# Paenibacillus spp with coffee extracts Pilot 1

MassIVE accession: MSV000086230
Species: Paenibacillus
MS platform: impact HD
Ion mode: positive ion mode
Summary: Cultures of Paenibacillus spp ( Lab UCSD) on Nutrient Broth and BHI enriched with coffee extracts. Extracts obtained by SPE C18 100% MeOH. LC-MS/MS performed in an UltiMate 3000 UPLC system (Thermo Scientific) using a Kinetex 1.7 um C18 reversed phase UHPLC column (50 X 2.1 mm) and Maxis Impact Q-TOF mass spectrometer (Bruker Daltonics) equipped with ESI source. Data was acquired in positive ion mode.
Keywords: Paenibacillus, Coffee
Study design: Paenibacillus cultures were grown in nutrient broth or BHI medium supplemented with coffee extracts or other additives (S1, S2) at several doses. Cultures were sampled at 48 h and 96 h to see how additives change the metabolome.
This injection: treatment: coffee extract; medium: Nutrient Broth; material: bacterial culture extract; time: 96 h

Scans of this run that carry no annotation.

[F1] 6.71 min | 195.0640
138.0354 100
195.0647 26
110.0362 25
123.0097 12
83.0207 10
109.0056 5
139.0372 5
154.0456 5
98.0225 3
70.0207 2

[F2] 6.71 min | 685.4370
685.4362 100
519.2623 10
184.8646 4
228.9641 2
186.9740 2
266.8743 2
104.9562 2
413.2571 2
242.8294 1
520.2652 1
268.9809 1
209.9227 1
132.9550 1
346.7752 1

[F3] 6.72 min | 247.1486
124.0545 100
148.0578 29
184.8642 13
125.0561 11
165.0853 8
154.0427 6
107.0276 6
80.9074 6
120.0489 5
149.0578 5

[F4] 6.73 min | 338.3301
104.9561 100
186.9715 26
135.0856 21
97.0637 18
95.0468 14
175.0056 12
149.1025 10
121.0667 9
83.0460 9
93.0326 9
111.0442 8
81.0284 8
128.0757 8
172.9533 8

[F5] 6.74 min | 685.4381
685.4384 100
519.2581 8
184.8642 6
520.2617 4
104.9594 1
176.0390 1
175.0085 1
522.2667 1

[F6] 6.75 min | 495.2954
495.2962 100
184.8635 29
104.9568 18
413.2588 9
414.2675 7
128.9222 5
226.8575 5
346.7773 5
162.8815 4
301.1265 4
185.8676 4
441.2075 4

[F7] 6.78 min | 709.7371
709.7370 100
708.1735 21
607.3872 20
228.9653 15
346.7756 10
184.8655 10
706.4782 10
551.3289 10
268.9792 9
663.4501 9
707.1660 8
608.3995 8
409.2545 7
707.4583 7

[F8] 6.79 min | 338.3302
104.9560 100
186.9715 26
97.0627 15
83.0450 14
149.1037 13
184.8641 12
172.9537 12
338.3307 12
100.0382 11
135.0852 10
97.0266 10
125.0607 10
111.0456 8
109.0673 8

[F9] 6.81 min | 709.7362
709.7363 100
707.1742 34
228.9627 17
708.1685 16
607.4026 10
663.4547 9
438.2822 9
551.3226 9
184.8619 8
496.8188 7
348.8780 6
447.2944 6
64.9330 6
552.3308 5

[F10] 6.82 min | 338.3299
104.9566 100
186.9713 26
90.9378 20
172.9539 17
176.0391 15
121.0686 14
338.3288 11
83.0457 11
97.0262 10
184.8616 10
107.0487 9
95.0486 9
336.1819 8
185.8629 7

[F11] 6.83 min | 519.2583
519.2572 100
184.8663 12
444.3762 8
123.0841 5
517.4684 4
176.0385 3
104.9565 3
517.3784 2
251.1190 2
446.3841 2
128.9227 2
172.9536 2
185.8682 2
238.8760 1

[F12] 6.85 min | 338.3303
104.9562 100
186.9693 15
90.9382 12
184.8635 11
175.0072 7
172.9515 7
121.0664 5
135.0841 5
111.0454 4
97.0257 4
125.0646 4

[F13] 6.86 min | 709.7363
709.7366 100
707.1685 89
708.1716 88
607.3870 11
228.9623 11
495.2556 11
663.4548 10
184.8659 9
551.3225 9
409.7538 8
346.7791 7
409.2640 7
496.3228 7
612.4152 6

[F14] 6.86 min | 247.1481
124.0537 100
148.0567 30
165.0844 14
107.0246 13
125.0569 8
184.8646 6
83.0194 5
80.9064 4
120.0453 4
189.0885 4
82.9049 4
104.9548 3

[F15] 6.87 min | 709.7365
707.1727 100
708.1711 76
709.7346 73
184.8633 6
663.4567 6
607.3900 5
583.3926 4
612.4067 4
551.3198 4
664.4584 3
228.9641 3
554.8721 3
641.4294 3
416.2590 3

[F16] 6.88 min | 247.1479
124.0544 100
107.0246 17
148.0574 14
184.8639 10
125.0555 10
165.0866 10
120.0465 7
98.0205 5
166.9815 4

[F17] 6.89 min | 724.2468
685.4368 100
724.2449 40
686.4430 38
709.4860 12
709.9885 10
709.7332 10
687.4387 6
720.7434 6
184.8636 5
214.9465 3
710.2323 3
720.9902 3
228.9614 3
266.8713 3

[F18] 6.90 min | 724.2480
685.4369 100
724.2482 41
686.4438 36
709.9879 10
687.4439 10
709.4861 9
709.7372 7
184.8624 6
721.4947 5
710.2394 5
587.5422 4
607.3798 4
721.6797 3
720.7336 3

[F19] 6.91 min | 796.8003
796.8025 100
793.7819 26
782.5450 24
794.2947 22
782.2889 15
782.0330 15
793.5423 14
794.0448 13
782.7933 12
794.5427 9
396.9146 6
709.4738 5
435.2778 5
783.2901 5

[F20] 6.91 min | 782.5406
782.5410 100
738.7550 18
739.0094 14
724.4971 13
738.5063 10
228.9624 9
735.2540 9
739.2515 7
779.5293 7
184.8626 7
554.8685 7
554.3721 7
724.7375 7
447.2953 6

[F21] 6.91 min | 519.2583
519.2570 100
184.8627 14
123.0845 8
104.9570 5
446.3995 4
517.4695 4
186.9711 4
444.3826 3
185.8640 2
380.3447 2
378.3243 2
445.3889 1
447.3909 1
517.2250 1

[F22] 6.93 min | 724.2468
685.4363 100
686.4404 48
724.2441 45
709.7324 15
709.4814 12
687.4455 11
709.9816 10
720.9942 8
710.2402 6
721.4835 5
184.8638 4
720.7438 4
346.7765 4
721.3915 4

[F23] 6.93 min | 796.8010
796.8007 100
793.7969 34
793.5395 27
794.0416 27
782.2870 21
794.2877 17
782.5399 13
782.7870 12
757.2657 8
783.0343 8
782.0372 7
709.7423 7
793.2940 6
496.3253 6

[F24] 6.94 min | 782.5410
782.5391 100
735.2448 13
228.9617 9
738.7543 7
184.8636 7
723.9913 7
735.5082 7
710.2377 6
736.0031 6
268.9833 6
512.6726 5
738.4913 5
348.8821 5
780.5366 5

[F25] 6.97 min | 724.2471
685.4361 100
724.2471 44
686.4426 44
709.9890 13
709.4858 12
709.7326 11
687.4476 9
720.7333 5
710.2397 5
721.2529 4
721.5037 4
184.8635 4
720.9928 4
519.2579 3

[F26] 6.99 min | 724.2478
685.4391 100
724.2480 49
686.4417 34
709.7380 10
687.4454 8
710.2374 7
228.9621 6
709.9858 6
709.4901 6
184.8657 4
720.7452 3
346.7791 3
721.5225 3
266.8741 3

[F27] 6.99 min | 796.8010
796.8033 100
793.7905 27
782.5428 24
794.0421 22
793.5431 22
782.2884 21
782.0362 15
782.7924 11
794.2859 11
783.0327 7
794.5488 6
795.2881 4
783.3009 4
709.7373 4

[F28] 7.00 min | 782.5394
782.5400 100
738.7509 14
739.0111 10
735.0024 8
738.5080 7
724.2419 6
746.5229 6
735.5005 6
723.9896 5
496.3232 5
438.2850 4
739.2638 4
737.4988 4
771.5157 4

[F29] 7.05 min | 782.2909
782.2898 100
738.7581 13
738.5101 8
739.0117 8
779.5204 7
184.8667 6
724.5017 6
735.2629 5
746.5211 5
724.7375 5
409.2573 5
760.7708 5
724.2414 5
739.2582 5

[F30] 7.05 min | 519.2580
519.2585 100
184.8650 15
123.0839 7
446.3949 4
517.4704 4
186.9713 3
104.9582 3
176.0406 2
182.8695 2
517.3610 1
444.3717 1
447.3972 1
185.8662 1
445.3757 1

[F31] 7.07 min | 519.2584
519.2572 100
184.8641 11
104.9558 5
123.0852 5
517.4705 4
444.3777 3
446.3965 3
445.3770 2
517.3726 2
284.8020 2
80.9056 1
132.9553 1

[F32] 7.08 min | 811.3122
811.3109 100
797.0511 50
807.8055 40
808.0590 40
796.8029 38
808.3032 34
807.5544 26
797.3005 26
796.5536 23
808.5621 19
782.0396 16
724.2519 13
782.2831 12
808.8107 12

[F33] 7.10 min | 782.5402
782.5422 100
738.7597 13
739.2576 8
724.7445 8
739.0082 7
724.2521 7
738.5015 7
735.5192 5
746.2650 5
525.3447 5
735.2454 5
724.4952 4
493.3273 4
779.5195 4

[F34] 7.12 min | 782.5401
782.5381 100
738.7579 16
738.5036 10
739.0146 8
735.0040 7
709.7327 6
735.2569 6
467.3003 6
739.2560 5
724.4990 5
735.5016 5
641.4356 5
739.7662 4
746.7609 4

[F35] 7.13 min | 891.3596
891.3609 100
415.1391 4
888.6086 1
416.1408 1
499.1902 1
888.0959 1
816.0761 1
184.8624 1
284.7965 1
797.5661 1
811.5608 1
844.8178 1
587.5513 1
866.3462 1

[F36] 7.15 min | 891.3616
891.3600 100
415.1364 6
499.2004 1
416.1375 1
888.8594 1
796.8070 1
889.3610 1
877.0961 1
888.0943 1
826.8218 1
826.0634 1
699.4857 1
811.3078 1
184.8632 1

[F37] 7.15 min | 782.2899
782.2911 100
738.7618 10
738.5049 10
739.0204 9
746.2552 7
723.9935 7
735.7625 6
735.5046 6
467.2991 5
739.5156 5
699.9856 5
739.2535 5
780.5142 4
724.2397 4

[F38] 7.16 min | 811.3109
811.3090 100
808.0560 58
808.3074 47
807.8060 43
796.8029 43
797.0504 40
808.5601 38
796.5490 28
807.5555 26
797.3022 23
797.5596 21
808.8073 20
782.2924 19
793.5419 16

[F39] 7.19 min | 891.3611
891.3604 100
415.1351 5
844.5842 2
184.8652 2
499.2046 2
811.5688 1
796.8052 1
889.3521 1
847.8369 1
889.1041 1
797.0493 1
845.0851 1
833.5687 1
782.8018 1

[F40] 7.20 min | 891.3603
891.3594 100
415.1320 8
796.7908 4
797.0407 4
254.9602 4
888.1100 4
844.3363 4
852.8257 3
87.0058 3
873.3572 3
826.0736 3
851.0784 3
845.3332 3
268.9865 3

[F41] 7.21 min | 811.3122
811.3116 100
796.7986 57
808.3053 52
808.0582 46
807.8101 41
797.0481 41
808.5605 34
796.5522 29
807.5546 26
797.5474 25
797.2985 23
808.8015 21
793.7909 18
782.2935 11

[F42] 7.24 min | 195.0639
138.0353 100
195.0646 37
110.0359 22
123.0088 13
139.0386 5
83.0208 3
70.0220 3

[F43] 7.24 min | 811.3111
811.3098 100
808.0589 67
808.3072 54
796.8036 49
797.0507 46
807.8042 45
797.3017 37
808.5556 36
796.5499 33
807.5583 27
797.5510 22
808.8010 18
772.0358 14
793.7913 13

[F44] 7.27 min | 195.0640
138.0351 100
195.0630 40
110.0356 31
123.0096 20
139.0388 11
109.0049 9
83.0212 6
155.0524 4

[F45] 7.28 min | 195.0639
138.0352 100
110.0362 29
195.0650 22
123.0094 14
109.0039 12
83.0198 6
125.0808 3
154.0470 3

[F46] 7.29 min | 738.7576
735.5014 100
738.7571 93
735.2548 78
724.4946 41
724.2491 40
735.7575 38
736.0070 34
723.9898 24
734.9995 18
724.7521 17
736.2597 12
587.5539 12
519.2586 10
709.9930 9

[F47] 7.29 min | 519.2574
519.2573 100
184.8645 11
104.9567 10
186.9708 8
123.0839 8
517.4684 6
444.3726 6
446.3849 5
266.8744 3
445.3767 2
447.3928 2
90.9373 2
517.3787 2
284.8002 2

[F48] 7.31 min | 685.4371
685.4370 100
519.2546 6
520.2615 2
184.8636 1
186.9698 1
104.9557 1
228.9627 1
683.4313 1
182.8694 1
254.9656 1
268.9825 1

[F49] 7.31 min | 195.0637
138.0353 100
195.0650 37
110.0365 24
123.0098 8
83.0215 6
69.0006 6
139.0370 6
154.0463 5

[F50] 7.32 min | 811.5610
811.5629 100
808.3074 61
808.0522 61
797.0551 61
807.8082 56
796.8032 55
796.5477 48
808.5558 48
797.3019 43
797.5562 28
794.0371 20
808.8066 17
782.5389 16
793.5427 15

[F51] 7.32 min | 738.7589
738.7560 100
735.5024 71
735.2523 62
735.7584 43
724.2481 38
724.4963 38
723.9938 32
724.7531 22
736.0075 14
735.0064 11
725.0058 9
735.6854 9
519.2578 9
268.9843 8

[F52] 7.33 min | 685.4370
685.4373 100
519.2574 5
520.2592 2
184.8645 2
228.9633 1
186.9717 1
104.9549 1
266.8747 1
176.0413 1

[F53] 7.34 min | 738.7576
738.7576 100
735.5042 84
735.2545 61
724.2489 39
735.7592 39
724.4951 34
736.0073 25
724.0012 24
724.7499 15
736.2565 14
734.9995 12
587.5441 11
735.1033 8
736.1049 8

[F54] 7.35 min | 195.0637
138.0360 100
195.0635 31
110.0357 13
123.0121 12
139.0411 8
83.0212 5

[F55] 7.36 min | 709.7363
709.7344 100
663.4486 10
551.3308 7
607.3915 7
608.3994 6
186.9720 5
664.4568 5
268.9825 5
438.2847 5
313.1835 4
266.8780 4
706.4702 4
214.9489 3
474.3088 3

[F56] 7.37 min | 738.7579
738.7573 100
735.5028 74
735.2535 64
723.9933 34
724.2464 32
724.4995 31
735.7573 30
735.0023 22
736.0061 20
724.7504 19
587.5454 15
519.2570 12
735.1173 10
736.5048 9

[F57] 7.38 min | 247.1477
124.0544 100
148.0580 21
165.0864 15
184.8631 15
83.0206 7
80.9083 6
166.9814 4
107.0256 4
189.0835 4
125.0582 3
166.0896 3
154.0417 3
104.9604 3

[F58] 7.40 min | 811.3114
811.3092 100
808.0560 67
808.3102 58
796.7985 54
797.0502 47
797.3024 43
807.8079 43
808.5565 37
796.5505 31
808.8052 26
807.5515 19
797.5464 18
782.5364 16
793.7957 14

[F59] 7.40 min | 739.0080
739.0095 100
735.5032 68
724.4976 48
724.2475 41
735.2509 38
735.7545 38
723.9944 37
736.0042 24
724.7493 23
587.5522 16
736.2584 15
709.7351 9
734.9949 9
736.5041 9

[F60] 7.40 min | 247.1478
124.0539 100
148.0572 42
184.8655 15
107.0246 9
165.0869 8
125.0559 7
83.0186 6
189.0859 5
149.0597 4
80.9069 4

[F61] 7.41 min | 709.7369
709.7341 100
663.4545 16
607.3888 14
186.9700 8
551.3210 8
214.9466 8
184.8613 6
228.9670 5
641.4372 5
104.9572 5
706.4716 5
525.3572 4
495.2599 4
664.4589 4

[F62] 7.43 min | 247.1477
124.0537 100
148.0581 28
166.9792 11
107.0238 11
184.8632 9
125.0577 8
189.0942 6
83.0208 5

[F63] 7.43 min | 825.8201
782.2883 100
825.8224 92
782.5372 86
782.7853 71
782.0374 51
783.0413 47
811.3162 39
822.5657 38
811.8105 33
822.8136 33
811.5634 31
822.3154 30
823.0696 25
808.0549 22

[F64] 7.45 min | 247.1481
124.0551 100
148.0562 19
184.8642 11
165.0891 8
83.0201 8
107.0249 7
166.9798 5
149.0627 4
125.0572 4

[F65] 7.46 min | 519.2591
519.2587 100
104.9572 11
184.8634 8
444.3754 7
517.4652 7
186.9705 6
446.3902 4
517.3528 3
123.0842 3
185.8654 3
176.0398 2
447.3961 2
172.9522 2
445.3820 2

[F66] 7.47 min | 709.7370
709.7382 100
663.4548 13
607.3914 12
228.9625 9
551.3290 7
186.9716 6
104.9551 5
184.8653 4
552.3300 4
554.3720 4
268.9805 4
409.2574 3
495.2502 3
415.9337 3

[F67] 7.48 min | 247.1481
124.0542 100
148.0573 21
184.8627 11
107.0237 7
165.0876 7
125.0576 6
83.0190 5
80.9069 3

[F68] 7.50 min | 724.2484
685.4357 100
724.2473 79
686.4415 38
709.7381 8
709.9877 8
709.4901 6
687.4476 6
710.2396 5
228.9668 2
612.4179 2
587.5497 2
186.9732 2

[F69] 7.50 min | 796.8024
796.8019 100
782.5400 19
793.7938 18
782.2905 17
793.5428 14
794.0463 14
782.0392 12
782.7915 11
794.2905 10
794.5466 9
783.0376 7
739.0015 4
738.5058 4
781.5409 3

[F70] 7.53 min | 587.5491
587.5483 100
519.2574 7
520.2612 2
186.9711 2
184.8660 2
176.0408 1
104.9557 1
172.9527 1
254.9621 1
182.8670 1
266.8779 1
175.0078 1
123.0859 1

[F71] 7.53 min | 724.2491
685.4387 100
724.2471 74
686.4432 42
709.7393 8
687.4423 8
709.9904 6
709.4878 5
710.2352 3
720.9970 3
721.4796 2
710.4891 2

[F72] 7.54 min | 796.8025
796.8018 100
793.7932 18
782.2897 17
782.5441 16
793.5440 15
794.0417 13
782.7898 10
782.0387 9
794.2971 8
794.5460 7
783.0399 6
793.1534 4
738.7589 4
750.0231 3

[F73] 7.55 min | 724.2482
685.4375 100
724.2477 79
686.4410 42
687.4449 8
709.7366 8
709.9907 7
709.4897 4
710.2440 4
525.3499 2
415.9309 2
438.2800 2
186.9708 2

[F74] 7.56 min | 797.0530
797.0518 100
782.5410 24
793.7913 22
794.0405 17
782.2911 15
793.5472 15
782.0367 12
782.7909 12
794.2898 10
783.0405 8
738.7613 5
794.5464 5
793.2939 4
783.2972 4

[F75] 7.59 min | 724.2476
685.4374 100
724.2473 75
686.4414 38
709.7358 7
709.9888 6
687.4449 5
709.4886 4
710.2362 4
525.3429 3
496.3239 2

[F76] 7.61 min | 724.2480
685.4370 100
724.2471 74
686.4393 40
709.7342 8
687.4459 6
709.4925 4
710.2335 4
709.9872 4
438.7852 2
435.2802 2

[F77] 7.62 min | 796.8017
796.8002 100
782.2883 18
782.5387 17
794.0405 15
782.7863 14
793.7930 13
793.5449 13
794.2947 10
794.5487 8
782.0398 8
783.0378 8
738.7516 5
738.5089 4
794.7957 4

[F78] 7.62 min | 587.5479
587.5479 100
519.2587 11
104.9561 5
186.9698 3
175.0080 3
520.2570 3
184.8645 2
90.9375 2
176.0406 2
172.9517 2
254.9638 1
209.9222 1
203.0403 1
521.2708 1

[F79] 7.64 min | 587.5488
587.5489 100
519.2585 17
104.9568 7
520.2562 5
186.9684 5
184.8630 4
176.0406 3
254.9651 2
172.9529 2
339.0336 1
284.8022 1
228.9644 1
274.0919 1
301.1273 1

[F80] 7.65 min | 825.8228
825.8226 100
782.5380 89
782.7910 83
782.2856 79
822.5699 67
782.0411 54
783.0406 54
822.3226 50
808.3073 43
811.3104 41
811.5604 37
808.0521 31
823.0708 30
811.8107 30

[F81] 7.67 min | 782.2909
782.2902 100
739.0076 15
738.7590 15
738.5059 11
735.2477 10
735.5065 9
739.2568 8
724.2458 7
723.9959 6
724.4967 6
734.9995 6
724.7413 4
670.4535 4
739.5090 4

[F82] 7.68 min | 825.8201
825.8234 100
782.2897 72
782.5411 71
782.7925 54
811.5593 46
822.3161 39
822.5695 37
811.3124 33
783.0364 33
782.0395 32
808.0580 30
811.8149 29
807.8117 29
822.8187 27

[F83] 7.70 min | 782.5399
782.5415 100
738.7588 22
739.0088 21
738.5120 19
739.2605 11
724.4949 11
724.2471 10
736.0112 7
735.5088 7
723.9949 6
739.5110 6
735.7531 6
268.9808 5
724.9933 4

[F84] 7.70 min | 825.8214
825.8233 100
782.2911 72
782.7890 61
782.5444 60
822.3173 41
811.5601 39
783.0436 38
782.0397 35
822.5699 28
822.8187 26
807.8126 26
808.0581 24
811.0579 23
808.3094 21

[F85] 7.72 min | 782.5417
782.5410 100
739.0092 17
738.7586 17
738.5053 14
739.2571 12
780.5638 11
724.2459 10
724.5010 8
735.5035 8
739.5088 7
723.9975 6
735.7526 5
761.0152 5
735.2479 4

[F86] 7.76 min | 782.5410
782.5396 100
739.0097 21
780.5665 19
738.7569 16
724.2497 9
738.5046 9
739.2576 9
724.4995 7
735.5001 7
735.7524 6
739.5043 5
723.9979 5
268.9823 5
724.7421 5

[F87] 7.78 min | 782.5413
782.5399 100
780.5677 47
738.7607 19
739.0057 19
739.2575 11
738.5051 10
723.9995 9
735.5056 9
724.2491 8
724.4953 7
735.2502 7
739.5172 7
724.7449 7
612.4095 5

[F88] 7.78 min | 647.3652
647.3665 100
608.4199 17
186.9694 6
609.4213 6
104.9582 5
184.8643 5
172.9544 4
176.0435 3
254.9665 3
268.9869 3
64.9316 2
166.9816 2
645.5488 2
228.9690 2

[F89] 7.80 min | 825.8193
825.8178 100
782.5427 85
782.7909 63
822.5651 59
782.2880 59
783.0397 51
782.0351 49
822.8162 49
811.3126 43
811.5605 36
807.8091 32
783.2876 30
822.3154 24
808.0581 24

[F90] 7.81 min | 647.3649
647.3646 100
608.4194 42
609.4213 28
186.9710 17
104.9555 16
172.9550 7
645.5550 7
176.0437 7
184.8665 7
254.9641 6
645.4090 6
175.0061 5
482.9833 5
645.4907 5

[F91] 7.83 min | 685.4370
685.4366 100
519.2571 4
647.3649 1
520.2567 1
186.9709 1
104.9553 1
176.0382 1
268.9835 1
